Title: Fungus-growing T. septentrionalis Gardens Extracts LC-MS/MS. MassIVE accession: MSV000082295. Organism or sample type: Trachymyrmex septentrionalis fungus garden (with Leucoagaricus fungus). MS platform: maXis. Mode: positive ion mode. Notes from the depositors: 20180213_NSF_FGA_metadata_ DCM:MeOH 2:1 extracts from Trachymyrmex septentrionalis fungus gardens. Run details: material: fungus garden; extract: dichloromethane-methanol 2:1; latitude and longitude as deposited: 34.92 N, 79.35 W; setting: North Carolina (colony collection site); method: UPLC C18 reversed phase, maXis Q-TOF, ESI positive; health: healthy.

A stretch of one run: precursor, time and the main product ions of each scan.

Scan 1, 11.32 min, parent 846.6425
146.1002 (66)
159.1158 (59)
302.9060 (42)
345.2016 (52)
375.1047 (69)
398.1443 (37)
440.3264 (39)
512.3192 (52)
520.3173 (39)
521.3179 (52)
556.9886 (66)
572.1735 (72)
572.3015 (43)
594.9479 (42)
604.3976 (38)
604.4374 (42)
622.3871 (40)
632.4652 (43)
633.4504 (54)
646.6129 (66)
692.5963 (55)
696.1469 (55)
707.1297 (40)
710.7811 (38)
725.8218 (68)
735.5700 (46)
746.6186 (56)
797.5828 (63)
802.3994 (50)
835.0934 (43)
837.3237 (46)
843.5621 (93)
844.0383 (50)
844.5609 (46)
844.6851 (40)
846.6399 (999)

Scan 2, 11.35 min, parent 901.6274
222.9983 (50)
281.0319 (70)
434.3354 (79)
509.3859 (89)
605.1982 (108)
605.2422 (89)
621.2318 (112)
622.2385 (116)
623.1816 (135)
623.2474 (999)
624.2542 (596)
628.5346 (110)
663.4741 (62)
698.5330 (128)
704.4274 (89)
730.9632 (81)
733.4806 (79)
740.9987 (134)
745.9518 (97)
762.9963 (101)
768.4938 (79)
783.5740 (110)
823.9763 (62)
831.5523 (83)
835.8063 (68)
845.5959 (74)
858.6296 (74)
865.0081 (124)
891.1227 (74)
897.7187 (157)
898.7587 (81)
899.3672 (157)
899.9532 (130)

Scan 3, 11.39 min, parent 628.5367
119.9552 (79)
121.9693 (87)
156.9848 (91)
167.9959 (111)
195.0969 (79)
221.0862 (42)
243.0737 (133)
252.9988 (78)
265.1117 (97)
265.1915 (103)
266.1950 (51)
295.0967 (78)
315.1893 (78)
315.9758 (30)
347.2648 (101)
349.2360 (999)
350.2335 (144)
352.3343 (60)
355.0699 (89)
376.3595 (63)
391.0275 (61)
493.0089 (33)
528.5220 (70)
551.2038 (78)
562.9874 (47)
583.3936 (54)
584.5037 (70)
588.8353 (50)

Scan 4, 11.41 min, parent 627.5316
119.9528 (103)
132.9823 (102)
167.9910 (122)
195.0995 (285)
216.1660 (133)
229.1430 (100)
241.1707 (83)
247.1629 (77)
265.2172 (91)
268.9976 (102)
309.1372 (69)
319.2150 (111)
345.2468 (115)
349.2317 (999)
350.2422 (249)
363.0720 (59)
369.3111 (83)
394.9775 (90)
423.1168 (74)
456.9804 (127)
460.3799 (131)
517.9753 (91)
521.0541 (83)
524.0292 (100)
539.1932 (72)
541.0384 (127)
561.0958 (71)
583.9572 (77)
589.5500 (60)
608.1976 (128)
624.0447 (145)
624.5275 (142)
624.6330 (72)
625.3279 (145)
625.3887 (102)
625.9144 (109)

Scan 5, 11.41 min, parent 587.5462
229.1014 (45)
369.0226 (101)
397.0137 (59)
421.1635 (24)
451.0968 (71)
455.0098 (57)
475.9876 (71)
484.9727 (52)
539.2449 (30)
558.0172 (35)
565.3980 (64)
568.4894 (45)
584.4695 (35)
584.6422 (38)
585.4560 (57)
585.5218 (38)
587.5397 (999)

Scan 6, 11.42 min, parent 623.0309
117.9566 (114)
131.9540 (133)
146.9764 (111)
175.0508 (157)
201.9905 (158)
212.9253 (166)
229.9670 (130)
258.9740 (113)
290.9483 (130)
312.0154 (111)
350.9339 (107)
351.1409 (108)
360.2465 (113)
373.9616 (120)
386.2303 (138)
392.0185 (104)
393.9752 (139)
394.9780 (126)
413.9763 (204)
415.9750 (212)
416.9648 (127)
441.4773 (151)
455.9805 (167)
457.9820 (148)
459.0155 (104)
476.0157 (105)
477.9870 (252)
479.0016 (120)
479.0297 (126)
540.0100 (999)
540.0786 (102)
541.0198 (275)
558.0057 (352)
582.4965 (127)
620.5252 (124)
621.4407 (157)

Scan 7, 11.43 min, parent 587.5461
252.9969 (22)
253.1501 (52)
282.9246 (26)
294.9907 (21)
299.0136 (20)
407.2954 (17)
503.3828 (30)
507.9705 (28)
519.2567 (22)
531.0042 (25)
558.0119 (33)
570.4902 (27)
570.9938 (12)
587.5436 (999)

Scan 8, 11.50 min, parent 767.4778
195.0015 (162)
198.9726 (938)
199.0307 (79)
226.9541 (124)
245.0377 (121)
287.1949 (88)
315.2253 (200)
321.1466 (178)
365.3161 (86)
373.1827 (108)
420.3414 (119)
429.2361 (74)
452.3723 (209)
475.2443 (95)
497.2465 (117)
514.4654 (94)
552.9542 (76)
569.3415 (86)
604.5481 (162)
623.0499 (119)
682.6011 (110)
684.0278 (106)
698.3427 (122)
699.0959 (77)
700.4732 (110)
705.0457 (90)
727.5062 (104)
731.5329 (158)
744.1655 (126)
749.4821 (99)
763.4811 (85)
763.5252 (79)
764.5239 (175)
764.6492 (106)
765.4846 (169)
767.4784 (999)

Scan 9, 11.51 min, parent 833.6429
181.0521 (377)
186.0711 (434)
239.0859 (770)
265.0451 (483)
280.9964 (614)
331.2392 (663)
331.8923 (582)
357.2033 (524)
362.9267 (442)
384.3381 (737)
407.3516 (459)
502.0687 (311)
509.1153 (344)
525.2565 (393)
569.7799 (639)
579.3561 (467)
587.5487 (680)
594.9885 (295)
614.9982 (451)
621.5154 (434)
651.4904 (451)
675.5046 (409)
697.3469 (409)
751.4218 (508)
752.9295 (672)
764.4781 (426)
765.4609 (516)
765.5989 (344)
767.4951 (745)
767.6440 (418)
768.4838 (549)
769.5143 (336)
801.6295 (311)
805.5381 (606)
829.5187 (999)
830.7687 (500)

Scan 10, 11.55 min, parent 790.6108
187.1570 (74)
194.9954 (77)
270.9422 (48)
270.9795 (43)
404.2937 (55)
420.2737 (164)
421.2604 (106)
427.3497 (48)
430.4312 (40)
461.3860 (52)
536.3663 (30)
566.9753 (39)
587.5563 (37)
590.4832 (60)
604.5164 (40)
654.9562 (66)
694.3962 (53)
704.5144 (40)
721.6151 (39)
722.5172 (54)
722.6268 (999)
722.8280 (49)
722.9058 (47)
723.5021 (46)
723.6262 (404)
723.7063 (35)
724.6122 (74)
725.4254 (50)
725.6179 (33)
727.4229 (39)
730.0283 (39)
746.6075 (32)
787.5349 (73)
787.6954 (71)
788.1292 (46)
788.6060 (49)

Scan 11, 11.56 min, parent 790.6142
101.0700 (71)
176.0159 (27)
233.0632 (34)
273.0331 (36)
299.2531 (32)
312.1274 (24)
341.2813 (24)
381.2671 (37)
383.1340 (25)
384.2831 (47)
399.2900 (35)
419.2711 (29)
420.2700 (214)
421.2768 (28)
527.2053 (23)
529.1882 (30)
546.4945 (23)
583.2686 (34)
587.5615 (37)
589.4727 (26)
624.5238 (29)
690.9952 (23)
722.4458 (56)
722.6203 (999)
722.7306 (28)
723.5234 (27)
723.6236 (391)
724.6597 (110)
725.6423 (23)
726.6017 (45)
756.6829 (31)
787.5806 (30)
787.7919 (27)
788.5365 (38)
788.5784 (31)
790.6207 (48)

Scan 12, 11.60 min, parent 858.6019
97.0618 (159)
119.9512 (144)
173.9916 (125)
420.2636 (110)
475.3665 (153)
476.1952 (137)
493.1543 (144)
501.2068 (114)
501.3036 (163)
504.2601 (152)
521.9464 (95)
529.1334 (116)
549.1666 (155)
624.4313 (144)
651.8597 (122)
691.4006 (88)
694.8215 (129)
715.4868 (65)
722.6216 (999)
722.7228 (65)
723.5752 (75)
723.6327 (911)
723.6957 (178)
724.6287 (133)
727.2878 (101)
727.7253 (56)
790.4949 (56)
795.6055 (65)
809.5593 (52)
817.6237 (77)
849.1202 (94)
854.6251 (79)
856.5293 (58)

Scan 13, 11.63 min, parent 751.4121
109.0977 (58)
120.9628 (58)
176.1177 (76)
209.1259 (58)
353.1899 (59)
353.2407 (60)
354.2387 (77)
381.3123 (57)
401.2230 (37)
409.3745 (56)
445.3628 (66)
512.1291 (61)
567.4647 (41)
587.5544 (36)
682.2762 (60)
683.5964 (53)
692.4689 (56)
692.5768 (46)
695.3516 (49)
709.3756 (999)
709.4687 (59)
710.3766 (320)
710.5354 (56)
711.3762 (610)
712.3903 (350)
713.3932 (48)
713.4701 (83)
729.5938 (56)
731.5911 (50)
734.3672 (59)
738.5587 (64)
747.6038 (35)
748.5889 (44)
749.4766 (37)
749.6293 (56)
749.6919 (39)

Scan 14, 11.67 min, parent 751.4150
109.0974 (68)
164.0112 (99)
170.1511 (94)
198.9764 (162)
201.1710 (82)
262.1787 (55)
284.1053 (70)
316.0677 (76)
354.2393 (80)
448.9294 (64)
451.0665 (72)
477.3151 (52)
494.9839 (75)
564.7209 (70)
569.2596 (63)
579.3302 (69)
595.4611 (52)
613.0168 (65)
626.3883 (62)
642.9247 (64)
709.3033 (84)
709.3817 (999)
709.4808 (58)
710.3878 (859)
711.3776 (979)
711.4776 (62)
712.2548 (72)
712.3997 (175)
713.3785 (187)
713.4318 (80)
726.1737 (72)
747.5553 (84)
748.5338 (75)
749.5132 (72)
749.5878 (182)
751.4238 (54)

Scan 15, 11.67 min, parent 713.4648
115.0339 (76)
169.0076 (98)
195.0006 (999)
197.7741 (52)
245.1134 (48)
319.2202 (56)
341.2439 (59)
355.1530 (58)
360.0537 (41)
382.1212 (67)
410.9997 (44)
420.1629 (60)
460.2392 (36)
486.3523 (33)
523.4700 (257)
524.1244 (49)
524.4735 (62)
527.4030 (62)
545.8818 (78)
552.3233 (53)
561.2168 (63)
614.5082 (42)
622.0215 (70)
644.5210 (89)
647.4080 (78)
670.4490 (26)
672.0607 (67)
693.4544 (52)
694.0312 (26)
709.5587 (60)
710.5611 (57)
710.5880 (57)
711.2814 (27)
713.4659 (145)

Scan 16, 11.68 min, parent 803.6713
198.9783 (96)
265.2794 (65)
285.2480 (42)
301.1757 (104)
314.1301 (44)
340.1531 (62)
359.0615 (55)
364.1840 (77)
375.2396 (56)
389.3069 (51)
419.1885 (55)
423.3089 (67)
482.3095 (68)
518.3939 (91)
531.2776 (44)
532.9901 (71)
533.0867 (53)
549.2913 (56)
561.0262 (66)
573.6966 (58)
587.0214 (57)
599.5490 (46)
601.3757 (68)
616.5011 (72)
639.3920 (76)
669.0369 (58)
736.5117 (40)
736.5632 (61)
739.3681 (78)
739.4651 (120)
740.4729 (42)
750.1719 (54)
759.5939 (46)
800.5800 (40)
801.5920 (73)
803.6807 (999)

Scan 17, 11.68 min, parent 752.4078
106.9657 (64)
195.1721 (98)
199.0394 (113)
199.9758 (128)
299.2558 (81)
316.0798 (115)
353.2334 (74)
390.2760 (86)
455.3433 (66)
503.1726 (69)
521.6429 (75)
523.2373 (86)
525.1635 (83)
544.9786 (81)
582.9549 (99)
632.4495 (70)
667.0078 (65)
674.0031 (88)
687.0312 (69)
693.3286 (90)
693.3741 (97)
695.3263 (71)
708.8646 (68)
709.3876 (999)
710.2859 (65)
710.3842 (356)
710.9810 (76)
711.3851 (537)
712.2609 (83)
712.3726 (304)
714.3364 (65)
748.4843 (97)
749.2596 (113)
749.4827 (65)
749.6058 (185)
750.2590 (70)

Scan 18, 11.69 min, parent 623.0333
125.9577 (170)
127.9720 (162)
225.9281 (111)
229.9490 (156)
248.9244 (115)
254.9992 (100)
269.9353 (160)
283.2601 (126)
290.9225 (115)
292.9332 (102)
329.9623 (126)
331.9593 (173)
336.9692 (189)
345.2381 (136)
349.9673 (162)
351.9493 (119)
367.2480 (111)
393.9804 (123)
411.9882 (139)
413.9729 (204)
415.9634 (132)
416.9383 (123)
455.9984 (394)
457.0085 (107)
457.9814 (139)
475.9834 (113)
477.9899 (614)
515.0103 (102)
516.9620 (155)
540.0071 (999)
558.0179 (588)
575.5184 (151)
579.2789 (121)
594.8776 (102)
621.3179 (117)
623.0258 (781)

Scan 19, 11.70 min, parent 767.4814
95.0847 (161)
198.9749 (999)
216.9802 (84)
245.1170 (113)
279.0553 (165)
312.0334 (153)
373.3102 (96)
418.2925 (88)
423.1381 (163)
424.1967 (100)
441.2582 (165)
445.2462 (163)
449.3505 (96)
475.2468 (261)
497.2280 (105)
507.5208 (56)
525.2703 (88)
526.9245 (80)
560.5174 (113)
564.9868 (92)
597.4719 (60)
601.4669 (84)
636.9104 (185)
646.0229 (137)
661.5711 (169)
664.2630 (66)
697.4346 (96)
700.5840 (131)
711.6204 (64)
727.5056 (82)
728.4780 (161)
734.0158 (153)
751.2134 (72)
763.6329 (119)
763.6797 (109)
767.4818 (828)

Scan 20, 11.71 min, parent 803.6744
117.9574 (188)
159.9629 (283)
177.0559 (136)
187.0429 (194)
198.9543 (225)
198.9748 (577)
220.1148 (171)
226.9566 (218)
240.0697 (239)
306.1388 (300)
341.2437 (242)
413.0766 (157)
463.3502 (211)
515.3492 (205)
538.2610 (297)
542.1209 (160)
545.4115 (348)
603.0038 (113)
634.2034 (191)
656.9637 (123)
685.4572 (126)
687.3566 (136)
737.5281 (153)
739.4576 (999)
739.5977 (160)
740.4301 (191)
741.4542 (256)
745.4690 (341)
757.4176 (198)
760.0158 (136)
762.5524 (174)
777.8421 (314)
780.0507 (208)
789.6765 (116)
800.9963 (153)
801.6216 (334)

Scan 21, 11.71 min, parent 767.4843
167.0666 (117)
195.0001 (76)
198.9724 (893)
208.1285 (90)
216.9898 (130)
262.0709 (92)
263.1279 (125)
267.0464 (100)
321.1423 (116)
333.2754 (106)
372.2084 (108)
387.3404 (140)
422.3167 (111)
425.0612 (76)
440.2806 (82)
496.9646 (98)
503.2317 (148)
507.1698 (113)
513.3640 (116)
533.3972 (90)
618.4807 (97)
628.3762 (79)
683.4420 (103)
696.9800 (77)
699.5581 (119)
701.8493 (95)
704.0119 (97)
706.6244 (90)
746.1817 (105)
764.0210 (185)
764.1677 (193)
764.5199 (236)
765.4671 (151)
765.5218 (187)
765.6020 (161)
767.4800 (999)

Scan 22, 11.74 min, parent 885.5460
180.1542 (125)
194.9943 (130)
303.1119 (106)
355.0646 (108)
436.9284 (79)
482.9910 (115)
515.4724 (105)
543.2433 (99)
545.5916 (86)
547.2178 (225)
547.8594 (176)
548.2567 (123)
579.2560 (97)
580.2557 (115)
580.2917 (105)
603.2247 (77)
607.1893 (158)
607.2515 (999)
607.3130 (128)
608.2499 (268)
617.2488 (82)
659.4192 (59)
679.9307 (90)
681.2547 (112)
689.1190 (90)
777.5303 (81)
777.8613 (189)
778.6483 (92)
799.9949 (99)
814.7202 (97)
828.5281 (115)
854.6731 (110)
857.5734 (59)
883.1918 (125)
883.3651 (60)
883.7551 (73)

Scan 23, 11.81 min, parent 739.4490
140.0720 (29)
158.9711 (26)
182.1215 (39)
194.9920 (55)
198.9747 (899)
199.0137 (51)
199.9818 (39)
199.9980 (46)
216.9823 (130)
227.0306 (55)
261.0285 (34)
287.2030 (71)
299.2571 (43)
354.9629 (26)
401.1927 (48)
402.1852 (37)
407.2030 (43)
411.3480 (55)
423.1799 (32)
465.0007 (34)
475.2314 (57)
476.2432 (43)
476.2635 (42)
486.1231 (27)
497.2273 (56)
498.9606 (26)
523.4641 (86)
523.6340 (47)
532.9524 (40)
538.6066 (37)
647.3771 (37)
668.3184 (36)
722.4515 (38)
736.4570 (32)
737.6938 (36)
739.4466 (999)

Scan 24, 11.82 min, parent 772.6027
146.0174 (26)
154.0522 (35)
158.9610 (41)
195.0036 (89)
198.9718 (48)
242.2742 (27)
264.9804 (28)
295.0213 (35)
299.2055 (37)
317.2451 (29)
350.2157 (34)
367.2589 (56)
379.2069 (28)
392.9962 (25)
427.4396 (28)
470.3759 (32)
490.2556 (33)
561.2177 (36)
567.1865 (28)
587.3270 (64)
616.1648 (41)
618.4935 (27)
644.9928 (30)
703.9615 (37)
704.6163 (999)
704.6865 (42)
705.5397 (26)
705.6161 (502)
706.6340 (92)
708.9851 (32)
727.6216 (49)
739.4736 (33)
740.4774 (37)
768.4885 (42)
769.4758 (36)
770.4675 (28)

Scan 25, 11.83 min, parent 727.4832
190.0524 (114)
195.0049 (242)
241.0269 (90)
273.2711 (128)
280.2649 (114)
285.2522 (114)
290.1360 (119)
307.0453 (105)
319.1414 (105)
385.3031 (90)
411.3619 (90)
425.3370 (105)
441.0177 (135)
481.0116 (104)
531.1840 (140)
535.4897 (90)
542.3211 (109)
601.4050 (142)
619.3928 (98)
630.6028 (112)
657.5117 (109)
660.5508 (220)
660.6061 (97)
661.5976 (98)
685.4451 (397)
686.4403 (98)
687.4154 (91)
719.7509 (118)
724.3925 (107)
724.4985 (109)
724.8287 (418)
725.1777 (160)
725.4674 (198)
725.5177 (158)
725.8489 (348)
727.4875 (999)

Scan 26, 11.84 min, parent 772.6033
115.9632 (38)
147.1123 (26)
158.9579 (20)
195.0019 (119)
200.9819 (37)
206.1040 (21)
360.2629 (35)
389.2608 (27)
475.2509 (33)
477.2221 (25)
484.3671 (23)
495.4067 (22)
499.2289 (24)
515.0041 (25)
515.3843 (21)
577.5146 (46)
601.4396 (24)
617.3502 (21)
664.5592 (20)
670.9722 (22)
704.3942 (21)
704.6142 (999)
705.5186 (45)
705.6193 (272)
706.6299 (82)
715.5821 (24)
724.5316 (21)
726.5637 (27)
726.6159 (25)
739.5266 (23)
768.4779 (20)
769.4605 (34)
769.5753 (28)
769.6123 (21)
770.6562 (25)
770.7570 (21)

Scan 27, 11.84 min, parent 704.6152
161.9818 (133)
239.1195 (154)
251.1223 (136)
293.0813 (100)
305.2602 (127)
326.9734 (90)
453.2036 (61)
485.3874 (120)
495.2661 (93)
529.0261 (100)
545.2441 (97)
558.0087 (93)
567.2188 (160)
567.4882 (59)
605.7875 (95)
621.9816 (135)
622.0529 (111)
635.5350 (104)
640.3909 (147)
658.7660 (152)
664.5477 (57)
685.5519 (79)
686.9911 (86)
688.5675 (106)
701.4679 (77)
702.5648 (104)
702.7036 (122)
704.6134 (999)

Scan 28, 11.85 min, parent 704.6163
147.0630 (96)
157.1034 (161)
185.0430 (129)
235.0598 (81)
259.0883 (90)
266.9980 (84)
347.7112 (63)
361.0225 (90)
363.2059 (135)
366.9583 (83)
394.9671 (96)
418.1913 (66)
425.1130 (42)
429.3523 (66)
450.9808 (71)
475.0339 (63)
476.2359 (83)
497.1471 (102)
535.4927 (101)
536.4340 (120)
540.0021 (74)
563.4494 (119)
607.3828 (93)
639.0046 (75)
646.9922 (59)
663.4642 (92)
664.9914 (59)
701.5799 (59)
703.0315 (69)
704.6212 (999)

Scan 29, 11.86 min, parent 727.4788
117.9585 (142)
145.0634 (79)
160.8986 (74)
194.9987 (66)
262.2326 (109)
311.0730 (105)
317.2426 (76)
331.1886 (65)
333.2107 (117)
345.1945 (137)
360.6776 (99)
371.2205 (78)
387.1853 (47)
427.0451 (74)
429.6637 (69)
451.2166 (46)
511.2985 (57)
591.4866 (47)
611.4607 (62)
641.3594 (76)
644.5104 (45)
657.5006 (212)
661.0145 (96)
661.4823 (51)
664.6188 (63)
685.4332 (150)
685.5527 (59)
721.7900 (61)
724.6699 (61)
724.8241 (101)
724.8852 (59)
725.1803 (795)
725.4772 (80)
725.6816 (97)
725.8608 (78)
727.4867 (999)

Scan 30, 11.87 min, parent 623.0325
125.9886 (146)
137.0613 (120)
169.0836 (122)
184.9836 (137)
204.9749 (141)
226.9196 (118)
247.9346 (163)
251.0338 (120)
274.9246 (122)
291.9349 (219)
311.9463 (301)
332.8976 (120)
349.9983 (148)
351.9568 (262)
352.9479 (165)
373.1997 (137)
393.9702 (420)
398.9707 (118)
413.9875 (195)
415.9826 (120)
433.9893 (120)
456.0006 (295)
475.9999 (188)
476.0712 (144)
477.9913 (537)
478.9771 (144)
498.9911 (123)
518.0101 (122)
539.9553 (234)
540.0100 (909)
540.9935 (137)
541.0309 (122)
558.0309 (290)
619.4780 (123)
621.3677 (210)
623.0364 (999)

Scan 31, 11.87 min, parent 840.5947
122.9843 (109)
138.0972 (131)
151.0712 (213)
220.1798 (179)
269.0891 (147)
277.1138 (97)
319.0035 (104)
338.2676 (79)
433.1781 (104)
475.0058 (134)
529.4145 (140)
556.3576 (107)
654.4417 (86)
655.3523 (107)
670.6367 (122)
678.1215 (84)
699.4748 (124)
702.8330 (129)
703.3464 (88)
704.6116 (999)
705.6376 (458)
706.6190 (370)
707.6363 (193)
726.6074 (73)
748.3236 (175)
768.5223 (95)
769.2899 (79)
771.3698 (118)
773.9643 (120)
792.3931 (120)
814.2533 (152)
836.5828 (274)
837.6653 (86)
838.3231 (107)
838.5803 (195)
840.6064 (81)

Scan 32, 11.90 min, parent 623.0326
117.9795 (199)
119.9590 (157)
149.9365 (181)
245.9447 (122)
251.0023 (159)
265.9043 (122)
266.9240 (144)
268.9979 (142)
269.9438 (164)
274.9311 (367)
292.9870 (135)
311.9395 (137)
331.9577 (195)
333.9491 (150)
351.9523 (195)
352.8972 (124)
373.9565 (263)
393.9956 (135)
395.9695 (133)
400.0872 (142)
413.9881 (243)
415.9692 (168)
455.9834 (559)
476.0100 (501)
477.9571 (124)
478.0336 (124)
540.0032 (999)
540.0778 (133)
540.4818 (197)
541.0143 (139)
558.0209 (290)
558.0737 (148)
580.9840 (177)
621.3475 (146)
621.3992 (155)
623.0323 (981)

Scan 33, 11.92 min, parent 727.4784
177.1035 (129)
178.1641 (99)
190.0442 (83)
239.2436 (77)
267.1695 (53)
287.1616 (77)
291.0901 (69)
318.2059 (85)
333.2014 (57)
334.1994 (71)
349.2063 (50)
365.1485 (109)
411.2381 (67)
425.0406 (74)
427.2891 (60)
487.4378 (53)
489.0361 (61)
517.2849 (58)
520.8784 (55)
535.4496 (66)
537.5165 (59)
551.5070 (41)
593.1854 (89)
626.5079 (59)
642.0951 (44)
646.6344 (44)
650.6595 (68)
655.3879 (81)
685.0402 (68)
685.4279 (178)
724.6635 (75)
724.8221 (209)
725.1631 (346)
725.4842 (143)
725.8373 (142)
727.4826 (999)

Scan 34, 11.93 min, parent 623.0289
147.9491 (128)
148.1213 (198)
174.0143 (183)
243.9311 (167)
248.9215 (96)
258.0693 (113)
267.9432 (96)
269.9203 (113)
269.9377 (110)
284.9283 (152)
289.9058 (128)
289.9348 (107)
290.9287 (108)
307.9485 (108)
311.9260 (95)
333.9472 (171)
349.9473 (88)
353.9213 (96)
391.9787 (85)
395.9624 (107)
427.9824 (122)
433.9973 (110)
455.9958 (108)
475.9937 (120)
477.9803 (150)
540.0016 (999)
540.9525 (164)
541.0053 (95)
557.5606 (95)
558.0233 (245)
559.0065 (115)
585.4888 (123)
607.4063 (103)
619.3793 (105)
621.4149 (359)
623.0301 (883)

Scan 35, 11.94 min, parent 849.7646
115.9579 (184)
124.1125 (192)
135.0003 (97)
137.1298 (166)
149.1350 (102)
173.1329 (113)
198.9707 (151)
203.1497 (96)
214.0075 (116)
242.2787 (98)
276.9354 (106)
286.0934 (96)
351.2073 (101)
371.1093 (96)
373.0340 (103)
409.1511 (98)
433.3147 (191)
437.1680 (95)
448.2766 (97)
467.3604 (162)
525.0190 (108)
525.3223 (102)
530.0937 (104)
548.0978 (96)
667.4525 (232)
717.5484 (181)
739.4546 (144)
746.6033 (210)
767.4775 (173)
784.5010 (199)
827.8934 (115)
830.9858 (98)
846.5929 (193)
847.6772 (125)
847.9149 (120)
849.7622 (999)

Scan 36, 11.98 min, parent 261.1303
144.0600 (102)
162.1312 (94)
201.1329 (101)
210.8822 (55)
219.1139 (79)
230.8549 (96)
261.1301 (999)

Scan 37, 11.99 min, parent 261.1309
107.0617 (97)
171.8296 (96)
175.1125 (116)
190.0842 (68)
203.1587 (106)
204.1310 (40)
220.8654 (95)
259.1165 (148)
259.1565 (60)
261.1323 (999)

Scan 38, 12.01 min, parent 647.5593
167.9934 (87)
189.0827 (101)
217.0359 (82)
244.0777 (81)
306.9873 (88)
318.0123 (107)
319.0497 (59)
362.3090 (94)
371.0119 (109)
423.1222 (109)
445.2232 (116)
476.9592 (162)
480.9707 (93)
499.3319 (130)
511.1528 (180)
581.0304 (62)
582.1754 (64)
631.6785 (42)
643.5121 (106)
644.7021 (51)
645.4971 (81)
645.5800 (80)
647.5537 (999)

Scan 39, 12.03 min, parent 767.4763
192.9843 (133)
195.0020 (173)
198.9738 (879)
199.9721 (120)
200.9727 (129)
203.9737 (155)
216.9850 (202)
231.1254 (164)
257.0338 (124)
309.2350 (191)
314.1683 (127)
322.1534 (151)
327.0671 (158)
363.1535 (106)
389.2619 (136)
393.2808 (122)
451.2678 (131)
453.2296 (113)
475.2487 (253)
477.2727 (120)
497.2317 (107)
580.3705 (131)
585.4819 (106)
599.4019 (118)
624.5128 (107)
649.4468 (115)
669.4370 (142)
679.2914 (122)
693.4155 (115)
725.2309 (120)
727.4792 (570)
728.4883 (164)
729.4908 (118)
764.1880 (220)
764.5369 (339)
767.4821 (999)

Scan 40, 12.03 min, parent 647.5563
168.0010 (113)
194.0925 (140)
221.1836 (87)
231.0230 (77)
231.1919 (54)
303.1162 (160)
327.2268 (189)
376.3142 (113)
390.3272 (135)
397.3604 (80)
472.2868 (106)
511.1642 (95)
515.0142 (87)
532.1674 (62)
561.3406 (145)
565.9641 (64)
579.2088 (108)
590.8865 (127)
603.5495 (78)
603.5909 (91)
614.4725 (78)
631.1843 (55)
632.0883 (135)
644.4872 (55)
644.5812 (142)
645.5359 (67)
647.5588 (999)
